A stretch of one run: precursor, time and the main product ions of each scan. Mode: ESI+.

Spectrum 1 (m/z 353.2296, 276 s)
> 50 %: 351.217,353.230 | 15–50 %: 163.036,246.104,267.149,278.251,281.134 | ≤ 15 %: 168.202,211.033,249.183,251.179,274.163,316.946,350.297

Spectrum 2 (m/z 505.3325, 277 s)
> 50 %: 505.333 | ≤ 15 %: 110.072,133.060,205.127,220.076,250.180,258.983,273.155,340.198,374.382,393.233,465.837,503.228,503.314

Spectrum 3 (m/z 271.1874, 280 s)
> 50 %: 271.188 | 15–50 %: 156.951,189.157,191.114,247.145 | ≤ 15 %: 111.112,117.054,120.966,163.819,187.139,201.187,229.209,231.091,263.195

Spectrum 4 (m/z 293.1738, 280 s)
> 50 %: 123.037,165.853,226.945,278.254,293.172 | 15–50 %: 91.053,177.156,180.122,191.105,235.125,237.949,273.188,291.170,291.197

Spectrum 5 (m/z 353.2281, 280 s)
> 50 %: 351.213,353.227 | 15–50 %: 167.029,265.045,292.169,294.166,318.202,335.230,351.266 | ≤ 15 %: 200.879,268.260,297.195,336.223,340.194

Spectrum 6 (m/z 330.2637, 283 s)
> 50 %: 330.262 | 15–50 %: 182.187,247.191,253.211,273.147,283.129,285.713,288.241,291.230,293.207,304.183,311.207,314.274,322.959

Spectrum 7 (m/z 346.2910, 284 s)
> 50 %: 108.087,116.033,133.064,191.031,202.122,287.202,287.979,291.213,298.909,321.048,330.202,330.231,338.203,344.225

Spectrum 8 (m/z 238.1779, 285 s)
> 50 %: 168.935,169.798,173.060,223.208,231.139,235.257,236.189,236.244 | 15–50 %: 169.057,217.934 | ≤ 15 %: 145.931

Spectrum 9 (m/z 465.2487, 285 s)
> 50 %: 208.131,212.121,216.143,244.984,263.124,324.269,336.248,343.214,351.228,374.246,389.919,445.276,447.277,462.277

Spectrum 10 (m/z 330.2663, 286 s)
> 50 %: 133.076,148.079,191.116,203.128,219.203,240.229,266.236,267.240,277.216,287.122,312.269,314.273,328.166 | 15–50 %: 225.064

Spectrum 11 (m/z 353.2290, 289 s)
> 50 %: 353.232 | 15–50 %: 315.071 | ≤ 15 %: 107.086,273.119,294.098,313.198,326.672,333.248,334.212,335.212,336.190,339.076,339.233,351.207

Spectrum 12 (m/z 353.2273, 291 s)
> 50 %: 353.228 | 15–50 %: 315.061,333.077 | ≤ 15 %: 210.108,237.050,267.162,279.195,282.848,293.078,315.234,323.188,331.314,336.223,351.210

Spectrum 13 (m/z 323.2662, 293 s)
> 50 %: 323.268 | 15–50 %: 189.064,262.212 | ≤ 15 %: 135.055,189.212,195.197,199.891,245.075,261.111,265.811,267.267,307.204,321.201,321.235

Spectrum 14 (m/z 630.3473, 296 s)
> 50 %: 630.349 | 15–50 %: 153.095,232.088,238.874,283.103,306.866,338.237,344.189,371.227,527.236,530.270,611.223,627.883,628.656

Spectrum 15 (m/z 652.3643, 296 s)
> 50 %: 652.364 | 15–50 %: 122.984,166.934,219.991,295.212,304.229,393.233,432.196,556.256,616.336,619.844,627.843,638.324,649.298

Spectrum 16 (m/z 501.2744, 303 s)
> 50 %: 501.270 | 15–50 %: 111.041,179.106,213.108,226.951,295.023,323.231,326.115,343.193,363.874,406.269,415.203,429.304,458.315

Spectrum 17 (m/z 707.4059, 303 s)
> 50 %: 125.061,171.142,238.044,339.145,526.286,581.283,674.372,675.355,676.382,696.415,703.378,703.881,704.366,704.891

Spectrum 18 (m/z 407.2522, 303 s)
> 50 %: 407.251 | 15–50 %: 121.039,354.879 | ≤ 15 %: 159.075,165.060,199.027,205.207,215.760,294.241,331.202,363.282,389.253,405.214,405.270

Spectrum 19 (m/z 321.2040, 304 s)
> 50 %: 321.204 | 15–50 %: 159.125,203.102,262.144,262.210,283.280,288.165,305.243,319.180,319.222 | ≤ 15 %: 128.066,183.137,251.094,317.212

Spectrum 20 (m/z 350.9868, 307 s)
> 50 %: 348.990,350.987 | 15–50 %: 89.964,156.075,163.931,237.148,251.163,273.975,276.971,287.169,303.191,308.108,331.206,348.218

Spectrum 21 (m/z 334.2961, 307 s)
> 50 %: 334.297 | 15–50 %: 298.269,316.284 | ≤ 15 %: 98.984,137.133,137.894,168.003,168.817,213.143,238.216,262.247,281.297,293.242,317.234

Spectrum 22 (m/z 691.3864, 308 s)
> 50 %: 691.387 | 15–50 %: 547.281 | ≤ 15 %: 167.073,226.952,282.169,295.088,366.266,433.173,477.285,479.252,548.281,684.382,689.149,689.197

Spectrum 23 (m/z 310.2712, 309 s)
> 50 %: 310.273 | 15–50 %: 308.123 | ≤ 15 %: 106.044,112.086,117.092,143.103,225.026,251.195,253.189,258.864,263.169,277.215,293.177,307.954

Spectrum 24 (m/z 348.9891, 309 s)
> 50 %: 347.227,348.988 | 15–50 %: 98.986,117.090,128.043,145.098,233.083,282.915,287.210,308.125,308.167,319.211,337.772,346.241

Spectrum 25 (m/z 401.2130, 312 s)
> 50 %: 401.213 | 15–50 %: 129.065,187.030,198.088,238.222,244.131,278.204,295.187,301.177,322.080,333.164,384.281,398.690,399.185

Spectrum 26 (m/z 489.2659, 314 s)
> 50 %: 489.267 | ≤ 15 %: 191.078,194.130,239.058,279.158,283.096,286.165,287.163,317.195,415.329,486.254,486.306,487.232,487.288

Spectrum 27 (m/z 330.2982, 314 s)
> 50 %: 165.157,265.269,294.283,295.268,312.280 | 15–50 %: 85.999,119.089,128.043,131.004,165.090,251.223,278.182,292.251,303.153

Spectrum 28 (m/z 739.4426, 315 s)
> 50 %: 739.443 | 15–50 %: 239.083,379.192,395.870,457.204,463.254,568.822,666.326,697.466,715.825,735.417,736.057,737.326 | ≤ 15 %: 543.519

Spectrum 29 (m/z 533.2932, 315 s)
> 50 %: 533.293 | 15–50 %: 273.149,287.152,349.218,454.455,531.366 | ≤ 15 %: 139.075,219.026,270.177,400.250,452.255,467.253,503.824,522.266

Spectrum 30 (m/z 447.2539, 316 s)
> 50 %: 447.255 | 15–50 %: 123.074,128.912,168.060,177.111,221.137,262.876,355.355,363.153,365.124,429.205,444.219,445.235,445.747

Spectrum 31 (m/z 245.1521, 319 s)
> 50 %: 135.053,208.172 | 15–50 %: 103.075,147.085,205.019,215.030,227.184,245.151 | ≤ 15 %: 208.019

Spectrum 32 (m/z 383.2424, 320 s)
> 50 %: 383.239 | 15–50 %: 381.260 | ≤ 15 %: 141.129,203.100,302.835,309.384,322.244,325.206,330.254,336.179,360.242,367.256,368.264,381.112

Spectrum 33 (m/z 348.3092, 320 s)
> 50 %: 348.309 | 15–50 %: 129.055,235.044 | ≤ 15 %: 96.988,212.142,219.171,259.046,267.156,283.951,313.297,328.271,331.302,342.268,345.290

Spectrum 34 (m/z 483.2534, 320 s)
> 50 %: 483.254 | 15–50 %: 481.286 | ≤ 15 %: 136.077,307.672,367.120,388.158,391.167,400.134,413.255,421.227,434.748,437.750,452.657,480.159

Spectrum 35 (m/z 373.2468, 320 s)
> 50 %: 268.264 | 15–50 %: 269.265,371.310,373.243 | ≤ 15 %: 165.021,238.173,253.220,269.320,270.274,319.190,322.198,333.143,334.204,337.136

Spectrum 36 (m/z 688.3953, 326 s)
> 50 %: 688.387 | 15–50 %: 142.941,199.159,251.039,318.290,351.302,430.789,542.025,569.290,569.321,585.907,599.011,685.433,686.059

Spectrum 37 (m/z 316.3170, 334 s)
> 50 %: 316.321 | 15–50 %: 314.130 | ≤ 15 %: 106.050,149.061,184.135,205.196,250.227,250.255,298.280,299.281,299.353,300.287,301.227,314.231

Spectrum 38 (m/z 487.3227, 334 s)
> 50 %: 487.325 | 15–50 %: 96.122,165.085,219.121,221.155,257.103,285.828,295.249,372.247,426.336,440.285,446.265,467.449,485.300

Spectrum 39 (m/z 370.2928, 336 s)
> 50 %: 132.081,165.075,171.102,176.122,184.143,269.265,280.268,298.283,311.118,335.216,344.869,352.284,360.166,368.254

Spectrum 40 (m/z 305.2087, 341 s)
> 50 %: 305.210 | 15–50 %: 161.130,265.169,269.206 | ≤ 15 %: 196.099,208.100,232.986,286.819

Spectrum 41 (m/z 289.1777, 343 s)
> 50 %: 289.181 | ≤ 15 %: 155.863,175.895,193.158,209.094,211.096,232.937,239.111,253.195,269.209,269.278,271.162,287.152,287.200

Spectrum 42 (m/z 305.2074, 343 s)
> 50 %: 208.068,228.042,238.142,303.302 | 15–50 %: 161.087,196.977,198.211,220.073,263.092,263.192,303.192 | ≤ 15 %: 288.953

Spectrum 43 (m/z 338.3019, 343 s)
> 50 %: 338.302 | 15–50 %: 92.054,142.053,151.083,211.099,236.202,297.205,305.104,336.220,336.271 | ≤ 15 %: 125.092,259.912,299.233,304.739

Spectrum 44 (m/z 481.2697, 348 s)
> 50 %: 481.268 | 15–50 %: 131.093 | ≤ 15 %: 115.000,199.176,278.882,311.211,343.234,360.148,379.665,388.256,406.445,411.279,449.778,479.375

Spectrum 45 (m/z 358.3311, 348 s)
> 50 %: 130.053,256.262,322.308,323.301 | 15–50 %: 78.990,120.066,129.068,147.075,184.908,257.227,261.059,294.972,319.265,358.335

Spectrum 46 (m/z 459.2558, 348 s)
> 50 %: 459.256 | 15–50 %: 137.054,291.190,328.087,328.210,343.909,373.208,382.209,398.313,425.260,454.735 | ≤ 15 %: 143.086,296.228,344.921

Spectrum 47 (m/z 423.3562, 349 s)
> 50 %: 320.290,321.302,423.352 | 15–50 %: 198.071,278.182,280.060,288.909,320.236,358.160,367.150,380.185,403.202,421.228,421.337

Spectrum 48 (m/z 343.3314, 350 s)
> 50 %: 282.278,343.328 | 15–50 %: 110.993,139.077,153.051,158.812,172.130,213.192,240.238,255.226,262.192,279.230,292.693,326.296

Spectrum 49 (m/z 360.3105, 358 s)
> 50 %: 360.313 | 15–50 %: 104.072,122.080,342.303 | ≤ 15 %: 105.067,193.053,199.132,217.148,285.244,290.169,294.723,317.783,346.231,358.148

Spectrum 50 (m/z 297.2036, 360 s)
> 50 %: 297.202 | 15–50 %: 279.234,295.221 | ≤ 15 %: 131.088,151.146,160.083,169.834,181.045,195.861,257.252,271.149,274.156,279.311,282.279

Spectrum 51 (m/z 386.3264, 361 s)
> 50 %: 386.326 | 15–50 %: 327.257 | ≤ 15 %: 122.100,130.046,241.149,245.143,246.766,257.147,317.166,318.390,343.141,349.073,366.266,367.133

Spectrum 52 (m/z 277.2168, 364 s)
> 50 %: 277.214 | 15–50 %: 137.128,181.121,195.132 | ≤ 15 %: 95.090,111.120,119.086,135.076,164.155,193.177,207.153,208.142,210.960,221.158

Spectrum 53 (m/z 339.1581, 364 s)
> 50 %: 339.155 | 15–50 %: 125.098,142.940,185.113,222.070,237.147,262.053,269.202,269.339,273.224,277.199,297.167,322.308,337.186

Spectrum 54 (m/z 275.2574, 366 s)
> 50 %: 113.137,119.084,127.043,161.140,173.010,175.108,176.915,191.179,217.150,233.140,235.162,255.232,273.082,273.181

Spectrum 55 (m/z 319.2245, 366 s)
> 50 %: 319.225 | 15–50 %: 148.001,183.883,273.191,299.213,301.210,301.246,302.224,317.206,317.311 | ≤ 15 %: 196.913,215.941,306.077

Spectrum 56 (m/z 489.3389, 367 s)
> 50 %: 489.339 | ≤ 15 %: 216.116,293.217,297.245,393.145,398.296,405.241,453.309,469.929,486.375,486.415,487.293,487.394,487.438

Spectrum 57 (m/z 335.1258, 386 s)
> 50 %: 335.124 | ≤ 15 %: 105.077,126.989,182.015,192.009,251.207,287.851,293.207,295.163,296.175,313.180,327.215,332.328,333.335

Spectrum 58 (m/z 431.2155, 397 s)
> 50 %: 431.214 | 15–50 %: 226.955,429.315 | ≤ 15 %: 144.076,177.116,199.123,210.123,283.116,296.687,319.250,325.333,335.333,380.248,381.244

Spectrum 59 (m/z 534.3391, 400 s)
> 50 %: 534.333 | 15–50 %: 315.226,531.378,531.385,532.302,532.375 | ≤ 15 %: 214.196,217.068,263.159,294.207,460.964,509.298,523.344,531.847

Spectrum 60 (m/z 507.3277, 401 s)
> 50 %: 507.329 | ≤ 15 %: 125.101,149.132,191.103,195.102,240.201,267.016,422.195,435.234,449.238,465.351,501.811,504.280,504.374

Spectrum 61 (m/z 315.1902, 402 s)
> 50 %: 315.189 | 15–50 %: 313.217 | ≤ 15 %: 135.055,165.037,170.107,179.082,188.066,223.217,259.163,263.244,265.152,272.153,297.250,313.173

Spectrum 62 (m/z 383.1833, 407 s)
> 50 %: 383.182 | ≤ 15 %: 105.136,130.046,142.939,271.161,289.173,295.991,315.219,317.166,333.818,367.047,373.158,380.241,381.175

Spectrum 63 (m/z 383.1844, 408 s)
> 50 %: 383.183 | ≤ 15 %: 142.937,147.119,253.151,262.901,271.159,283.255,299.160,304.145,337.330,343.215,358.096,380.346,381.249

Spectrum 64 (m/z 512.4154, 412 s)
> 50 %: 495.384,509.294,512.414 | 15–50 %: 247.136,257.244,258.755,271.169,298.173,302.277,345.128,475.804,509.399,509.815,510.306

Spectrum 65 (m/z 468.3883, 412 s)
> 50 %: 451.361 | 15–50 %: 283.176,347.313,452.372,453.360,465.768,468.392 | ≤ 15 %: 133.086,252.132,257.242,264.023,301.267,389.045,466.283

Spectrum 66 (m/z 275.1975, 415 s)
> 50 %: 275.194 | 15–50 %: 95.882,235.166,273.139 | ≤ 15 %: 153.897,273.093,273.168

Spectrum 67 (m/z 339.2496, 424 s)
> 50 %: 339.251 | ≤ 15 %: 132.104,148.139,156.029,200.885,215.035,281.173,296.228,297.136,297.237,300.176,311.193,337.274,337.351

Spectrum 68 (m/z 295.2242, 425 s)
> 50 %: 295.223 | 15–50 %: 163.114,225.112,251.206,251.238,261.271,293.125,293.212 | ≤ 15 %: 226.952,239.760,254.295,257.249,261.158,285.172

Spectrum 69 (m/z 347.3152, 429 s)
> 50 %: 151.099,231.115,233.146,238.231,276.166,303.226,305.142,309.192,309.237 | 15–50 %: 276.964,301.195,308.754,345.246,345.704

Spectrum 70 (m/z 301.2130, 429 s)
> 50 %: 301.215 | 15–50 %: 109.099,160.133,236.125,237.099,237.218,253.208,263.243,267.207,283.250,285.172 | ≤ 15 %: 121.104,236.208,246.241

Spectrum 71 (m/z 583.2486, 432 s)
> 50 %: 515.260 | 15–50 %: 142.934,516.264 | ≤ 15 %: 127.144,137.096,151.129,333.197,449.356,456.276,456.914,517.265,557.989,580.432,583.246

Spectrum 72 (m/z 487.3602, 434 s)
> 50 %: 487.361 | ≤ 15 %: 195.127,370.230,377.187,391.343,406.177,423.251,425.006,442.137,453.963,484.351,485.107,485.249,485.345

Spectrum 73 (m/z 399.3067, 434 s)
> 50 %: 399.306 | 15–50 %: 397.200 | ≤ 15 %: 107.886,189.132,223.931,286.087,311.057,317.808,330.829,356.835,365.238,397.107,397.267,397.408

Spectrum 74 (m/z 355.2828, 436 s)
> 50 %: 355.282 | 15–50 %: 263.241,353.264 | ≤ 15 %: 101.046,167.101,175.162,245.223,275.278,286.209,287.146,331.302,332.305,333.325,338.340

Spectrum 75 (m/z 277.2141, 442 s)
> 50 %: 277.213 | ≤ 15 %: 133.108,175.792,209.146,219.215,221.113,237.145,255.125,275.089,275.165

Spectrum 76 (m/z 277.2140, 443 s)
> 50 %: 277.215 | ≤ 15 %: 107.090,145.031,174.845,187.145,219.220,237.105,255.118,257.929,261.075

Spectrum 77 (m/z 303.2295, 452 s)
> 50 %: 303.226 | 15–50 %: 121.104,166.983,219.213,283.099 | ≤ 15 %: 104.059,208.174,227.168,235.148,257.220,283.271,284.262,290.355,301.133

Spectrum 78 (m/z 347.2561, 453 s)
> 50 %: 347.255 | 15–50 %: 345.240 | ≤ 15 %: 107.067,155.178,171.139,208.939,213.091,216.764,250.189,255.016,274.113,297.308,328.304,340.349

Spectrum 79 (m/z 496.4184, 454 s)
> 50 %: 362.926,479.396 | 15–50 %: 133.081,157.081,183.215,197.223,226.947,283.256,285.274,294.941,346.312,435.371,436.368,483.042

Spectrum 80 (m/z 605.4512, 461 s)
> 50 %: 325.211 | 15–50 %: 326.210,603.438 | ≤ 15 %: 154.990,236.092,283.263,313.215,322.848,325.151,335.194,452.293,570.845,602.373,603.624

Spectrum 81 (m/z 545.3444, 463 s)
> 50 %: 545.349 | 15–50 %: 179.084,217.107,238.053,287.196,297.781,311.155,345.242,514.819,531.462,542.327,542.433,543.301,543.389

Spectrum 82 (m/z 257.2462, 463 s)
> 50 %: 257.247 | 15–50 %: 97.065,103.075,109.101,125.130,139.115,149.144,151.859,185.143,195.138,219.200,221.214,222.234,255.140

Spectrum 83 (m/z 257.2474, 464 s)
> 50 %: 257.248 | 15–50 %: 79.989,95.083,108.964,112.018,117.097,135.113,163.147,181.163,186.935,187.085,202.038,228.900,255.258

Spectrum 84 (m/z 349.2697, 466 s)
> 50 %: 347.257,349.271 | ≤ 15 %: 114.897,143.995,207.988,212.075,225.205,252.132,255.952,285.176,301.727,335.300,343.211,347.309

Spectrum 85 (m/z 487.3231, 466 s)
> 50 %: 487.329 | 15–50 %: 158.103,260.214,313.191,387.225,484.308,484.386,485.310,485.360 | ≤ 15 %: 327.284,348.267,349.252,374.270,449.293

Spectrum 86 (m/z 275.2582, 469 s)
> 50 %: 257.249 | 15–50 %: 137.131,139.112,140.119,242.899,255.252,273.110 | ≤ 15 %: 164.801,177.159,201.187,256.755,258.029,258.248,260.024

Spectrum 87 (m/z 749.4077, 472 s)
> 50 %: 749.406 | ≤ 15 %: 276.173,351.284,381.291,594.864,629.454,630.468,631.461,649.458,685.465,745.499,745.933,746.513,747.518

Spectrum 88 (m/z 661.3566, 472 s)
> 50 %: 661.357 | 15–50 %: 381.279,541.409 | ≤ 15 %: 134.974,273.116,328.076,381.155,384.243,405.274,518.774,542.409,558.413,585.393,628.900

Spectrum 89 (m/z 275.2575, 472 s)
> 50 %: 257.250 | 15–50 %: 117.090,258.251,259.239,273.116,273.162 | ≤ 15 %: 100.050

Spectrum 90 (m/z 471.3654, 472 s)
> 50 %: 471.366 | ≤ 15 %: 78.001,142.941,167.995,241.108,291.159,309.087,314.845,383.182,406.056,428.999,437.298,437.779,451.422

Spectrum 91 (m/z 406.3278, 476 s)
> 50 %: 406.328 | 15–50 %: 360.322 | ≤ 15 %: 97.967,106.952,117.858,133.087,164.071,195.122,238.102,251.053,293.184,339.287,362.345,385.199

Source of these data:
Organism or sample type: Homo sapiens
MS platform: maXis
Preparation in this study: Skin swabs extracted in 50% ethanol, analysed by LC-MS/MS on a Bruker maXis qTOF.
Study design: Skin swab samples were collected from 17 facial spots of one volunteer every day for 10 days to map the skin surface chemistry over time. Beauty products used by the subject were also analysed to relate skin molecules to product exposure.
This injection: time: day 10; material: facial skin swab
Data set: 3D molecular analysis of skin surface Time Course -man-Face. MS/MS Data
